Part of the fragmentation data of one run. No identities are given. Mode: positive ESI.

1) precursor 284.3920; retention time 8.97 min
[
mass=107.1012;height=558
mass=108.0835;height=509
mass=122.1045;height=617
mass=123.1147;height=549
mass=125.0919;height=441
mass=135.1155;height=431
mass=136.1224;height=451
mass=137.1294;height=461
mass=140.1115;height=421
mass=144.0794;height=412
mass=167.1446;height=931
mass=177.1680;height=999
mass=181.1678;height=509
mass=193.1928;height=421
mass=197.1227;height=480
mass=209.1167;height=431
mass=209.1944;height=813
mass=227.2041;height=421
mass=228.2309;height=480
mass=240.2677;height=529
mass=247.2430;height=441
mass=266.2612;height=598
]

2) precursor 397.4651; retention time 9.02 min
[
mass=143.0853;height=412
mass=159.0088;height=343
mass=167.1672;height=358
mass=182.1065;height=313
mass=189.1736;height=328
mass=191.0171;height=335
mass=212.0156;height=351
mass=240.8820;height=396
mass=247.1321;height=320
mass=269.1920;height=343
mass=281.0991;height=313
mass=301.6849;height=526
mass=321.2090;height=381
mass=327.2288;height=534
mass=328.2342;height=374
mass=332.2425;height=427
mass=339.2312;height=313
mass=344.6618;height=396
mass=352.3766;height=427
mass=358.9996;height=358
mass=395.2542;height=999
mass=395.3159;height=541
]

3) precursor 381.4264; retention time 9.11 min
[
mass=109.0991;height=999
mass=110.1016;height=384
mass=136.1225;height=350
mass=143.0806;height=384
mass=159.0841;height=495
mass=175.1476;height=376
mass=203.2488;height=529
mass=229.2031;height=393
mass=232.1767;height=470
mass=239.2390;height=760
mass=261.1796;height=367
mass=295.2297;height=401
mass=302.1482;height=376
mass=310.3269;height=367
mass=339.1800;height=401
mass=357.1886;height=410
mass=359.2259;height=418
mass=362.2736;height=367
mass=363.1699;height=418
mass=366.3695;height=350
mass=379.2193;height=470
mass=379.2580;height=521
]

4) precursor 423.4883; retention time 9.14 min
[
mass=134.0875;height=405
mass=147.1216;height=459
mass=175.1162;height=414
mass=175.1452;height=414
mass=184.9938;height=414
mass=201.1666;height=378
mass=226.9587;height=369
mass=239.2331;height=441
mass=243.2071;height=423
mass=288.9350;height=909
mass=290.9255;height=396
mass=298.2462;height=369
mass=327.2426;height=369
mass=341.1986;height=396
mass=349.2727;height=441
mass=355.0938;height=450
mass=357.1497;height=441
mass=416.7022;height=495
mass=418.2227;height=477
mass=421.2302;height=999
mass=421.3138;height=747
mass=421.3861;height=414
]

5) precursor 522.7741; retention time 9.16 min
[
mass=130.1633;height=999
mass=154.0805;height=841
mass=159.0998;height=701
mass=166.9878;height=824
mass=173.0785;height=876
mass=221.2140;height=912
mass=224.9226;height=824
mass=253.1561;height=684
mass=256.8768;height=981
mass=270.3161;height=981
mass=271.3239;height=964
mass=282.0384;height=736
mass=285.0840;height=771
mass=298.3398;height=701
mass=337.3187;height=859
mass=343.9396;height=859
mass=381.3159;height=912
mass=409.1790;height=771
mass=455.2599;height=719
mass=486.7870;height=859
mass=492.8461;height=806
mass=507.2614;height=876
]

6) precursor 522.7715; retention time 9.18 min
[
mass=168.9946;height=656
mass=239.0897;height=905
mass=241.0504;height=687
mass=261.1362;height=593
mass=270.3205;height=921
mass=271.3134;height=718
mass=272.2515;height=812
mass=291.0483;height=858
mass=297.0669;height=687
mass=439.1882;height=749
mass=442.2374;height=702
mass=456.3187;height=702
mass=457.2245;height=999
mass=466.5548;height=609
mass=490.3152;height=593
mass=503.3179;height=562
mass=519.0670;height=593
]

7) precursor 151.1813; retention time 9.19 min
[
mass=59.9313;height=105
mass=93.0657;height=122
mass=106.0687;height=109
mass=108.0802;height=111
mass=111.0167;height=100
mass=120.0822;height=239
mass=120.9725;height=81
mass=121.0976;height=92
mass=134.0951;height=420
mass=135.1051;height=999
mass=136.1069;height=117
mass=149.1055;height=85
]

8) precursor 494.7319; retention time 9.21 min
[
mass=155.1076;height=256
mass=197.9718;height=246
mass=226.9516;height=560
mass=242.2884;height=289
mass=269.2167;height=227
mass=288.9223;height=323
mass=292.9217;height=212
mass=295.0061;height=270
mass=338.1241;height=241
mass=352.1085;height=236
mass=362.9305;height=285
mass=396.2319;height=285
mass=455.1357;height=999
mass=456.2593;height=246
mass=456.3188;height=222
mass=491.2013;height=217
mass=491.3071;height=314
mass=492.2690;height=222
mass=492.3087;height=236
mass=492.7989;height=232
mass=492.8298;height=227
mass=494.7265;height=270
]

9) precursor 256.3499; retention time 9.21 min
[
mass=95.8673;height=395
mass=112.1157;height=560
mass=161.1244;height=713
mass=174.8987;height=395
mass=191.1806;height=999
mass=210.1929;height=538
mass=223.1037;height=647
mass=235.1649;height=571
mass=239.1267;height=417
mass=239.2467;height=417
]

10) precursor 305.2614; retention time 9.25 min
[
mass=167.0365;height=485
mass=182.1231;height=327
mass=185.1237;height=616
mass=191.1689;height=327
mass=212.2364;height=364
mass=231.1265;height=355
mass=243.9155;height=373
mass=259.1136;height=355
mass=269.2124;height=373
mass=303.1009;height=999
mass=303.1335;height=429
mass=303.1632;height=336
mass=303.1928;height=709
mass=305.2593;height=485
]

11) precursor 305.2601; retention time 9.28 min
[
mass=110.0249;height=516
mass=123.1176;height=604
mass=158.9695;height=417
mass=167.0831;height=483
mass=179.0886;height=571
mass=211.1368;height=637
mass=216.8971;height=406
mass=219.0857;height=417
mass=238.9048;height=483
mass=261.1680;height=637
mass=283.8694;height=461
mass=303.1161;height=571
mass=303.1566;height=999
mass=303.2008;height=373
mass=303.2313;height=296
]

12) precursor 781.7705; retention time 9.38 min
[
mass=195.1421;height=382
mass=226.9465;height=374
mass=301.1013;height=447
mass=311.2671;height=999
mass=313.0952;height=390
mass=315.1043;height=479
mass=329.1212;height=520
mass=383.2044;height=455
mass=413.2192;height=431
mass=414.2483;height=439
mass=487.3654;height=390
mass=495.2975;height=561
mass=523.2836;height=479
mass=537.3222;height=390
mass=567.2355;height=423
mass=567.3132;height=642
mass=568.3289;height=910
mass=610.3453;height=487
mass=623.3668;height=747
mass=647.8710;height=455
mass=652.4471;height=398
mass=707.4444;height=601
]

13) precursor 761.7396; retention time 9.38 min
[
mass=226.0392;height=242
mass=226.9555;height=448
mass=252.2064;height=232
mass=270.9841;height=216
mass=293.2197;height=263
mass=311.2601;height=335
mass=407.3324;height=257
mass=410.9302;height=221
mass=472.9127;height=221
mass=477.2146;height=242
mass=493.2784;height=376
mass=495.3004;height=314
mass=497.9597;height=299
mass=509.2702;height=999
mass=510.2661;height=402
mass=510.3160;height=232
mass=512.2911;height=268
mass=560.8757;height=227
mass=577.4600;height=232
mass=640.7802;height=232
mass=682.4181;height=221
mass=730.4895;height=330
]

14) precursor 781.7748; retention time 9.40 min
[
mass=156.0369;height=205
mass=178.1248;height=194
mass=185.0377;height=262
mass=201.0800;height=233
mass=226.9536;height=359
mass=301.0917;height=302
mass=312.2641;height=190
mass=315.1000;height=453
mass=355.1460;height=201
mass=373.1081;height=399
mass=413.2125;height=366
mass=445.1885;height=216
mass=495.2897;height=999
mass=496.3017;height=244
mass=541.2878;height=259
mass=567.3139;height=575
mass=577.4921;height=198
mass=581.3251;height=252
mass=609.3639;height=345
mass=623.3768;height=219
mass=666.4205;height=403
mass=683.4720;height=187
]

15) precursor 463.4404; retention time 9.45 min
[
mass=149.0193;height=558
mass=170.9673;height=543
mass=213.1263;height=661
mass=242.2880;height=573
mass=243.2809;height=661
mass=250.1688;height=632
mass=254.0451;height=558
mass=254.1434;height=646
mass=270.3121;height=602
mass=285.1126;height=602
mass=303.2589;height=617
mass=310.1722;height=866
mass=321.8615;height=705
mass=332.1006;height=632
mass=341.1831;height=999
mass=374.2254;height=984
mass=389.1593;height=734
mass=391.3289;height=602
mass=393.2155;height=705
mass=452.2905;height=822
mass=460.3019;height=646
mass=461.3239;height=676
]

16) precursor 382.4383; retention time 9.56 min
[
mass=120.9650;height=666
mass=158.9580;height=799
mass=239.1834;height=716
mass=249.9331;height=749
mass=269.8779;height=915
mass=311.3018;height=633
mass=312.1871;height=899
mass=312.2258;height=616
mass=343.7166;height=999
mass=378.3361;height=766
mass=379.1376;height=866
]

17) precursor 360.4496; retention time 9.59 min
[
mass=90.9765;height=167
mass=103.0529;height=229
mass=105.0695;height=999
mass=106.0747;height=242
mass=122.0958;height=216
mass=158.1570;height=220
mass=158.9635;height=211
mass=223.1023;height=229
mass=226.9555;height=334
mass=256.2615;height=247
mass=257.2619;height=154
mass=279.2276;height=163
mass=290.9244;height=167
mass=297.1714;height=167
mass=358.2433;height=198
mass=358.2781;height=308
]

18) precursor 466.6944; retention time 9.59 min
[
mass=109.0997;height=444
mass=116.0529;height=567
mass=151.0717;height=530
mass=151.1133;height=580
mass=172.1136;height=999
mass=225.0770;height=542
mass=234.2003;height=604
mass=242.2862;height=481
mass=298.9783;height=469
mass=315.1651;height=431
mass=328.8388;height=616
mass=329.8317;height=493
mass=391.3415;height=616
mass=396.1780;height=530
mass=408.2363;height=666
mass=411.3457;height=444
mass=450.2161;height=493
mass=451.1665;height=431
mass=463.2487;height=518
mass=463.7800;height=641
mass=464.4529;height=506
mass=465.1435;height=530
]

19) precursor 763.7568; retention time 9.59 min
[
mass=129.9064;height=195
mass=200.9605;height=228
mass=226.9465;height=242
mass=270.1103;height=288
mass=291.2007;height=465
mass=312.2718;height=242
mass=385.2644;height=200
mass=437.2405;height=214
mass=460.3242;height=223
mass=473.3410;height=214
mass=475.3609;height=218
mass=493.8122;height=209
mass=495.2932;height=581
mass=496.2924;height=363
mass=509.2730;height=999
mass=522.6056;height=204
mass=539.2656;height=218
mass=581.4256;height=214
mass=602.4450;height=228
mass=638.5106;height=260
mass=679.5317;height=214
mass=719.9911;height=204
]

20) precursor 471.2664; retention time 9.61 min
[
mass=116.0514;height=365
mass=139.0464;height=158
mass=149.0605;height=358
mass=155.1483;height=164
mass=157.1597;height=158
mass=172.1148;height=999
mass=172.1477;height=161
mass=173.1186;height=339
mass=174.1105;height=177
mass=189.9703;height=155
mass=218.0075;height=158
mass=268.0213;height=214
mass=268.9629;height=164
mass=286.0348;height=401
mass=334.2612;height=164
mass=337.1521;height=148
mass=337.9307;height=158
mass=351.1890;height=151
mass=387.2067;height=174
mass=404.1209;height=158
mass=468.5362;height=450
mass=469.2943;height=513
]

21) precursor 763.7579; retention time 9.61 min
[
mass=135.0055;height=223
mass=158.9658;height=267
mass=226.9530;height=460
mass=243.0830;height=242
mass=252.8696;height=242
mass=282.9495;height=223
mass=291.1941;height=489
mass=311.2619;height=247
mass=326.2308;height=223
mass=336.9147;height=227
mass=360.0739;height=252
mass=408.7700;height=232
mass=495.2908;height=999
mass=496.3001;height=262
mass=509.2687;height=653
mass=510.2756;height=406
mass=511.2721;height=287
mass=550.2700;height=237
mass=598.4926;height=312
mass=696.9366;height=232
mass=760.5538;height=242
mass=762.2283;height=287
]

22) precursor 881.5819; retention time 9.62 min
[
mass=116.0504;height=34
mass=172.1157;height=176
mass=173.1192;height=34
mass=200.9543;height=43
mass=226.9516;height=67
mass=266.0212;height=31
mass=277.0897;height=39
mass=286.0361;height=32
mass=292.9667;height=32
mass=471.1067;height=999
mass=472.1077;height=279
mass=473.1028;height=470
mass=474.1084;height=149
mass=475.0947;height=143
mass=495.5587;height=34
mass=522.5994;height=77
mass=522.6632;height=35
mass=566.8831;height=36
mass=674.3834;height=42
mass=709.3986;height=34
mass=772.9333;height=34
mass=879.0627;height=39
]

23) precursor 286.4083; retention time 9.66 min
[
mass=93.0662;height=520
mass=107.0803;height=520
mass=133.9786;height=706
mass=148.9608;height=720
mass=154.9005;height=493
mass=177.0243;height=746
mass=182.1570;height=560
mass=189.1621;height=573
mass=227.1796;height=546
mass=228.1613;height=480
mass=247.1283;height=560
mass=262.1604;height=586
mass=268.2943;height=586
mass=271.1961;height=999
mass=284.1488;height=506
mass=284.2953;height=613
mass=284.3363;height=453
]

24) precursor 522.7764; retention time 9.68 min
[
mass=102.9658;height=456
mass=131.0859;height=360
mass=135.1213;height=367
mass=143.0375;height=345
mass=147.0753;height=323
mass=230.9199;height=323
mass=270.3160;height=999
mass=271.3349;height=338
mass=331.3687;height=463
mass=332.2167;height=331
mass=346.0294;height=404
mass=383.9293;height=375
mass=423.8637;height=323
mass=438.6804;height=331
mass=482.3345;height=331
mass=485.7927;height=353
mass=503.3497;height=345
mass=504.4305;height=331
mass=520.3265;height=353
mass=520.5372;height=448
mass=520.5753;height=544
mass=520.8368;height=397
]

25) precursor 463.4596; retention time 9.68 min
[
mass=147.1139;height=823
mass=158.9604;height=764
mass=219.0902;height=902
mass=242.2796;height=803
mass=257.0764;height=705
mass=305.1677;height=705
mass=312.1974;height=725
mass=322.1258;height=999
mass=330.9269;height=745
mass=378.8701;height=921
mass=385.2403;height=862
mass=393.2044;height=745
mass=393.3073;height=862
mass=406.2802;height=705
mass=423.3232;height=921
mass=424.0727;height=843
mass=434.2700;height=862
mass=442.2130;height=921
mass=452.7350;height=745
mass=461.4596;height=686
]

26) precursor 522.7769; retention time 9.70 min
[
mass=112.0517;height=516
mass=173.0839;height=483
mass=184.8905;height=922
mass=212.1081;height=703
mass=228.2369;height=637
mass=253.8804;height=560
mass=254.1499;height=626
mass=270.3179;height=571
mass=274.1668;height=560
mass=297.8437;height=527
mass=320.8701;height=472
mass=322.8656;height=494
mass=327.0548;height=538
mass=384.9281;height=571
mass=411.1977;height=812
mass=448.2293;height=560
mass=455.2788;height=527
mass=469.3189;height=505
mass=513.4529;height=483
mass=520.3353;height=549
mass=520.5768;height=999
mass=520.6964;height=669
]

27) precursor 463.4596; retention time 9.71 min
[
mass=77.0127;height=630
mass=165.1405;height=434
mass=173.0786;height=413
mass=194.1203;height=434
mass=227.2011;height=402
mass=257.9641;height=424
mass=259.9043;height=554
mass=265.2887;height=391
mass=322.2045;height=391
mass=367.8025;height=380
mass=378.1851;height=402
mass=384.2960;height=510
mass=393.2071;height=999
mass=447.2610;height=543
mass=460.3022;height=500
mass=461.3316;height=380
]

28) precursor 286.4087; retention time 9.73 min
[
mass=151.1131;height=494
mass=159.0212;height=471
mass=212.8563;height=402
mass=217.0394;height=448
mass=217.1860;height=437
mass=229.2208;height=471
mass=252.1333;height=482
mass=268.3078;height=414
mass=283.7202;height=528
mass=284.3315;height=999
]

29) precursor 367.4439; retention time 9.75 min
[
mass=184.8798;height=438
mass=187.0613;height=617
mass=223.0813;height=516
mass=227.1412;height=516
mass=229.0825;height=438
mass=239.2481;height=505
mass=252.8765;height=393
mass=260.8195;height=393
mass=286.7986;height=438
mass=324.2257;height=539
mass=328.1461;height=404
mass=360.3088;height=415
mass=365.1359;height=999
mass=365.1841;height=741
mass=365.2924;height=539
]

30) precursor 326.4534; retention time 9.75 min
[
mass=101.9689;height=145
mass=102.0875;height=134
mass=144.1399;height=220
mass=158.1534;height=201
mass=158.9711;height=145
mass=161.1334;height=138
mass=207.1076;height=175
mass=225.1186;height=134
mass=256.2646;height=999
mass=257.2872;height=190
mass=258.1049;height=157
mass=268.1679;height=160
mass=284.2971;height=164
mass=286.3105;height=347
mass=324.3260;height=201
]

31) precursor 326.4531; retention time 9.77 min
[
mass=102.0916;height=326
mass=140.9843;height=232
mass=143.0306;height=210
mass=150.8467;height=270
mass=165.1666;height=309
mass=166.0756;height=248
mass=194.1066;height=215
mass=213.1556;height=248
mass=242.1436;height=199
mass=247.0821;height=221
mass=256.2663;height=999
mass=257.1022;height=265
mass=257.2713;height=215
mass=259.9494;height=215
mass=279.8728;height=248
mass=286.3112;height=502
mass=324.3117;height=254
]

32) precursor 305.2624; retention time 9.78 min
[
mass=139.1148;height=645
mass=149.1240;height=683
mass=184.8636;height=683
mass=188.9930;height=594
mass=221.1065;height=518
mass=303.1065;height=620
mass=303.1430;height=999
mass=303.1762;height=455
]

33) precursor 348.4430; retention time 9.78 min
[
mass=135.1053;height=954
mass=163.0409;height=999
mass=273.2519;height=818
mass=329.3114;height=818
mass=346.1635;height=886
mass=346.2351;height=863
]

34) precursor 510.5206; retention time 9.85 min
[
mass=128.1432;height=90
mass=142.0563;height=97
mass=172.1298;height=90
mass=237.1165;height=97
mass=259.1218;height=114
mass=262.9085;height=92
mass=289.1175;height=97
mass=324.2357;height=88
mass=373.2095;height=103
mass=373.7132;height=128
mass=401.3339;height=103
mass=404.2569;height=92
mass=457.3224;height=88
mass=465.2536;height=90
mass=499.3509;height=120
mass=507.3292;height=153
mass=507.7960;height=88
mass=507.8318;height=103
mass=508.1592;height=88
mass=508.3403;height=122
mass=508.5474;height=686
mass=508.5789;height=999
]

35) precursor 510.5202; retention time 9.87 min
[
mass=166.0904;height=82
mass=209.1190;height=87
mass=242.0127;height=85
mass=303.1335;height=80
mass=343.1735;height=82
mass=373.2152;height=83
mass=373.7092;height=78
mass=380.2802;height=85
mass=415.3528;height=77
mass=415.7665;height=82
mass=471.1073;height=148
mass=478.5609;height=88
mass=492.5578;height=85
mass=499.3631;height=163
mass=501.3373;height=93
mass=507.3129;height=125
mass=507.8061;height=150
mass=507.8492;height=130
mass=507.8827;height=78
mass=508.3153;height=253
mass=508.5463;height=999
mass=508.5774;height=804
]

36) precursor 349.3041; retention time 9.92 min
[
mass=144.9305;height=940
mass=147.9958;height=823
mass=219.0191;height=940
mass=280.9914;height=999
mass=289.1376;height=979
mass=347.2660;height=823
]

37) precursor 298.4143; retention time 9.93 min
[
mass=103.0525;height=631
mass=226.9486;height=754
mass=228.9975;height=666
mass=251.1953;height=771
mass=257.2545;height=806
mass=258.2831;height=631
mass=259.2529;height=666
mass=283.1678;height=736
mass=288.1708;height=999
mass=296.2929;height=684
]

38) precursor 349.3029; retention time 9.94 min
[
mass=129.9898;height=405
mass=180.9156;height=345
mass=281.9025;height=301
mass=309.6811;height=474
mass=326.1082;height=301
mass=326.8523;height=465
mass=347.1423;height=448
mass=347.1664;height=999
mass=347.2176;height=388
mass=347.2510;height=310
]

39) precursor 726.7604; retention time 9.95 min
[
mass=174.9390;height=171
mass=200.0271;height=245
mass=220.9341;height=163
mass=226.9547;height=163
mass=233.1226;height=241
mass=261.1625;height=167
mass=293.1979;height=167
mass=306.9316;height=175
mass=433.3655;height=171
mass=494.5930;height=179
mass=507.3336;height=194
mass=550.4802;height=999
mass=551.2591;height=167
mass=551.4771;height=295
mass=552.4775;height=253
mass=581.2504;height=163
mass=585.7254;height=183
mass=595.4680;height=183
mass=678.3773;height=179
mass=685.4393;height=381
mass=686.4320;height=171
mass=723.4866;height=260
]

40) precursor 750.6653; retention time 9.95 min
[
mass=160.0260;height=88
mass=226.9561;height=88
mass=237.1499;height=88
mass=347.1620;height=106
mass=347.8853;height=88
mass=362.9423;height=108
mass=374.8752;height=106
mass=477.0256;height=96
mass=493.2841;height=90
mass=577.6774;height=88
mass=667.3173;height=88
mass=683.4314;height=88
mass=709.3796;height=999
mass=710.0920;height=92
mass=710.3880;height=271
mass=711.3820;height=551
mass=711.4872;height=90
mass=712.3790;height=179
mass=713.3769;height=102
mass=746.8293;height=94
mass=747.8352;height=104
mass=748.4857;height=163
]

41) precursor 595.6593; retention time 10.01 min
[
mass=159.1314;height=341
mass=200.1034;height=395
mass=220.1456;height=403
mass=235.1315;height=759
mass=309.2372;height=766
mass=319.0546;height=449
mass=325.2340;height=410
mass=353.2275;height=999
mass=361.2491;height=325
mass=381.2576;height=775
mass=419.9645;height=341
mass=449.3625;height=333
mass=451.3319;height=503
mass=465.3577;height=472
mass=493.3511;height=364
mass=509.2697;height=449
mass=521.3818;height=526
mass=522.3833;height=573
mass=554.7833;height=379
mass=565.3305;height=341
mass=590.7493;height=356
mass=593.3746;height=403
]

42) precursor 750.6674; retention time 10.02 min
[
mass=64.0250;height=87
mass=132.0923;height=74
mass=178.0371;height=77
mass=200.1003;height=72
mass=226.9532;height=214
mass=265.9726;height=94
mass=423.1591;height=94
mass=438.3796;height=90
mass=478.0742;height=77
mass=581.3376;height=74
mass=680.4373;height=82
mass=693.3557;height=124
mass=695.3532;height=114
mass=707.1272;height=90
mass=709.3815;height=999
mass=710.3876;height=291
mass=711.3831;height=445
mass=712.3794;height=288
mass=746.8405;height=117
mass=747.5479;height=117
mass=747.8512;height=99
mass=748.2471;height=79
]

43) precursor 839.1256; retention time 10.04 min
[
mass=107.0493;height=120
mass=158.9592;height=86
mass=219.2103;height=90
mass=226.9521;height=999
mass=303.1472;height=95
mass=332.8180;height=80
mass=362.9394;height=94
mass=371.8571;height=101
mass=430.9098;height=88
mass=466.2361;height=80
mass=491.2355;height=86
mass=498.9056;height=84
mass=500.9361;height=103
mass=511.2218;height=80
mass=549.3218;height=82
mass=563.2425;height=95
mass=566.8838;height=153
mass=634.8658;height=107
mass=639.4229;height=80
mass=665.5654;height=94
mass=711.2533;height=94
mass=837.4188;height=94
]

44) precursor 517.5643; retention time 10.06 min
[
mass=172.1212;height=701
mass=179.1427;height=790
mass=184.8843;height=626
mass=188.0305;height=701
mass=226.9463;height=835
mass=243.9387;height=671
mass=294.9479;height=656
mass=324.8156;height=671
mass=349.2742;height=656
mass=356.1985;height=671
mass=363.2135;height=701
mass=381.2930;height=656
mass=405.2486;height=999
mass=417.4147;height=671
mass=441.3331;height=730
mass=481.3980;height=656
mass=499.3561;height=775
mass=514.3167;height=954
mass=514.3950;height=656
mass=515.2952;height=894
mass=515.4214;height=641
mass=515.5209;height=641
]

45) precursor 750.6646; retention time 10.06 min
[
mass=226.9580;height=43
mass=260.2433;height=37
mass=288.2378;height=44
mass=295.1496;height=44
mass=362.9254;height=44
mass=368.2666;height=44
mass=405.0724;height=41
mass=486.4577;height=37
mass=524.8339;height=37
mass=527.8877;height=37
mass=566.9006;height=37
mass=653.3080;height=52
mass=663.4979;height=46
mass=685.8386;height=40
mass=693.3647;height=88
mass=696.3624;height=41
mass=709.3828;height=999
mass=710.3826;height=397
mass=711.3849;height=280
mass=712.3818;height=109
mass=715.0678;height=40
mass=746.4066;height=38
]

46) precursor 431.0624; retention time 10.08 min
[
mass=121.9627;height=103
mass=133.0844;height=93
mass=158.9643;height=251
mass=184.8915;height=137
mass=217.1214;height=91
mass=226.9506;height=999
mass=227.1859;height=112
mass=227.9554;height=245
mass=245.1029;height=112
mass=292.9296;height=97
mass=304.9695;height=110
mass=309.2723;height=89
mass=315.1151;height=95
mass=325.2113;height=122
mass=355.1941;height=89
mass=355.2616;height=89
mass=362.9267;height=95
mass=380.1298;height=93
mass=415.2483;height=108
mass=428.3446;height=93
mass=429.1768;height=91
mass=429.3201;height=158
]

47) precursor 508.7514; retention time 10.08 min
[
mass=140.0172;height=618
mass=158.9660;height=682
mass=243.9517;height=777
mass=251.2368;height=920
mass=252.9427;height=666
mass=256.2699;height=714
mass=257.2742;height=730
mass=268.9600;height=666
mass=285.8287;height=999
mass=291.0902;height=856
mass=293.2055;height=714
mass=301.1767;height=666
mass=356.2636;height=745
mass=412.3019;height=761
mass=421.2298;height=698
mass=423.1185;height=650
mass=453.7812;height=618
mass=461.3271;height=650
mass=471.1005;height=650
mass=493.5460;height=682
mass=505.5394;height=730
mass=506.3423;height=635
]

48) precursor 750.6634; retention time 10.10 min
[
mass=135.0033;height=37
mass=163.1474;height=36
mass=226.9541;height=38
mass=331.2434;height=42
mass=362.9342;height=61
mass=408.9232;height=33
mass=425.1303;height=33
mass=474.2886;height=32
mass=503.2068;height=33
mass=521.2545;height=33
mass=545.2924;height=33
mass=562.8500;height=39
mass=624.3951;height=37
mass=681.8710;height=33
mass=709.3802;height=999
mass=710.3823;height=314
mass=711.3808;height=402
mass=712.3830;height=312
mass=713.3779;height=70
mass=714.4239;height=38
mass=747.8497;height=60
mass=748.5513;height=55
]

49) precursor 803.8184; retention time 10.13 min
[
mass=189.0161;height=28
mass=226.9544;height=20
mass=301.1406;height=102
mass=413.2670;height=999
mass=414.2686;height=232
mass=415.2718;height=43
]

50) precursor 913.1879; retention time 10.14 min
[
mass=158.9656;height=35
mass=226.9524;height=65
mass=265.9705;height=32
mass=269.0965;height=27
mass=306.9026;height=34
mass=321.1260;height=30
mass=413.2651;height=36
mass=430.9213;height=34
mass=437.1972;height=34
mass=495.2954;height=41
mass=502.2913;height=36
mass=512.0774;height=34
mass=522.5963;height=999
mass=523.3943;height=27
mass=523.6007;height=418
mass=524.5993;height=90
mass=525.3898;height=125
mass=526.3914;height=54
mass=611.4260;height=29
mass=780.8242;height=31
mass=847.3212;height=33
mass=911.6111;height=43
]

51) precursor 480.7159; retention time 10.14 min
[
mass=92.9779;height=73
mass=123.0945;height=57
mass=167.0354;height=73
mass=199.0940;height=73
mass=209.1478;height=53
mass=218.9189;height=53
mass=228.2664;height=53
mass=265.9658;height=63
mass=278.9107;height=62
mass=403.0334;height=54
mass=413.1054;height=62
mass=413.2658;height=999
mass=414.2663;height=216
mass=415.2707;height=107
mass=442.2952;height=51
mass=443.2545;height=56
mass=446.2883;height=59
mass=446.3850;height=51
mass=476.3742;height=60
mass=478.3165;height=46
mass=478.5001;height=37
mass=478.5393;height=54
]

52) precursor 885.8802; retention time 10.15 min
[
mass=189.0139;height=21
mass=226.9507;height=26
mass=336.9299;height=22
mass=413.2662;height=220
mass=414.2693;height=91
mass=494.5662;height=221
mass=495.2995;height=999
mass=495.5687;height=98
mass=496.3032;height=254
mass=496.3844;height=22
mass=496.5662;height=22
mass=497.3062;height=26
mass=500.3798;height=20
mass=816.4990;height=21
]

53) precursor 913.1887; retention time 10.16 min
[
mass=226.9485;height=21
mass=241.2703;height=21
mass=277.1224;height=20
mass=315.9059;height=26
mass=334.8175;height=23
mass=404.9247;height=20
mass=413.2680;height=45
mass=416.1803;height=24
mass=456.2874;height=20
mass=503.6609;height=21
mass=520.5847;height=24
mass=522.5975;height=999
mass=523.6003;height=418
mass=524.6031;height=181
mass=525.3938;height=75
mass=526.3989;height=27
mass=641.4220;height=21
mass=776.9258;height=23
mass=850.4221;height=21
mass=909.5006;height=30
]

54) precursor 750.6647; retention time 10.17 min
[
mass=158.9656;height=55
mass=191.1511;height=50
mass=216.9332;height=54
mass=226.9685;height=48
mass=240.0943;height=61
mass=301.1504;height=68
mass=362.9306;height=96
mass=413.2663;height=440
mass=414.2638;height=143
mass=414.3321;height=51
mass=456.3947;height=52
mass=548.8605;height=55
mass=551.3562;height=50
mass=695.3748;height=52
mass=708.9736;height=50
mass=709.3808;height=999
mass=710.3829;height=446
mass=710.4503;height=79
mass=711.3794;height=518
mass=712.3809;height=157
mass=713.3807;height=105
mass=747.8522;height=56
]

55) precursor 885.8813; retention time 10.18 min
[
mass=142.1389;height=75
mass=158.9604;height=128
mass=207.1811;height=105
mass=312.3792;height=85
mass=312.9984;height=78
mass=384.1111;height=82
mass=413.2667;height=360
mass=414.2682;height=98
mass=475.9480;height=78
mass=494.5655;height=999
mass=495.2989;height=584
mass=495.5677;height=350
mass=496.3008;height=388
mass=496.5735;height=88
mass=498.3262;height=75
mass=515.9063;height=80
mass=528.1072;height=82
mass=746.9177;height=82
mass=815.4979;height=150
mass=816.5239;height=77
mass=883.4837;height=80
mass=883.6088;height=142
]

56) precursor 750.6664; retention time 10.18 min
[
mass=135.0052;height=30
mass=189.0158;height=62
mass=226.9517;height=162
mass=301.1432;height=68
mass=336.9285;height=34
mass=362.9284;height=32
mass=413.2661;height=477
mass=414.2686;height=115
mass=415.2713;height=42
mass=431.2790;height=33
mass=521.2255;height=33
mass=693.3495;height=54
mass=694.3585;height=47
mass=695.3549;height=36
mass=696.3549;height=35
mass=709.3796;height=999
mass=710.3839;height=357
mass=711.3810;height=434
mass=712.3850;height=185
mass=713.3827;height=97
mass=713.6959;height=33
mass=747.8613;height=41
]

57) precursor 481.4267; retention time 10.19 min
[
mass=140.9553;height=56
mass=142.0512;height=53
mass=228.2660;height=59
mass=254.1362;height=67
mass=278.6977;height=53
mass=288.9172;height=68
mass=301.1342;height=84
mass=302.1467;height=53
mass=340.1243;height=61
mass=345.3956;height=59
mass=348.9147;height=64
mass=360.2165;height=81
mass=400.8627;height=71
mass=401.9669;height=74
mass=413.2662;height=999
mass=414.2689;height=360
mass=415.2752;height=55
mass=416.8093;height=55
mass=442.2826;height=62
mass=478.3202;height=59
mass=479.3248;height=58
]

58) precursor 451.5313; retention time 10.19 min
[
mass=171.0058;height=37
mass=228.1248;height=33
mass=236.9199;height=42
mass=301.1376;height=55
mass=323.2361;height=35
mass=363.1566;height=36
mass=367.0649;height=42
mass=384.2070;height=29
mass=387.0321;height=30
mass=387.8951;height=43
mass=392.2806;height=34
mass=413.1372;height=46
mass=413.2660;height=999
mass=413.3250;height=30
mass=413.8209;height=42
mass=414.2744;height=219
mass=431.3213;height=36
mass=431.8504;height=60
mass=449.2263;height=77
]

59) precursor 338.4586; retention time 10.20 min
[
mass=107.0844;height=100
mass=111.0804;height=92
mass=121.1004;height=148
mass=125.1026;height=88
mass=137.1290;height=134
mass=138.1327;height=87
mass=149.1325;height=114
mass=153.1303;height=92
mass=156.1377;height=138
mass=163.1485;height=117
mass=170.1568;height=199
mass=182.0575;height=98
mass=212.2009;height=148
mass=226.2163;height=148
mass=254.2888;height=100
mass=268.2649;height=284
mass=282.2734;height=93
mass=295.1694;height=117
mass=303.3046;height=318
mass=321.3163;height=999
mass=322.3278;height=234
mass=323.3239;height=134
]

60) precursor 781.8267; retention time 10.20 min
[
mass=158.0213;height=51
mass=171.0112;height=57
mass=189.0142;height=68
mass=226.9540;height=112
mass=279.1563;height=61
mass=301.0966;height=60
mass=301.1422;height=61
mass=302.1609;height=53
mass=353.0442;height=59
mass=362.9287;height=122
mass=391.2820;height=717
mass=392.2897;height=246
mass=394.3064;height=54
mass=413.2664;height=999
mass=414.2707;height=226
mass=415.2760;height=70
mass=569.3415;height=94
mass=640.4185;height=50
mass=709.4485;height=91
mass=758.8858;height=51
mass=777.5598;height=85
mass=780.0126;height=60
]

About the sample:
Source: Cyanobacteria
Instrument: maXis
Preparation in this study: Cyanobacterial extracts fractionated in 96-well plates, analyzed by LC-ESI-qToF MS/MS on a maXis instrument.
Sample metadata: method: LC-ESI-qToF MS/MS, maXis
Dataset: Cyanobacteria
Repository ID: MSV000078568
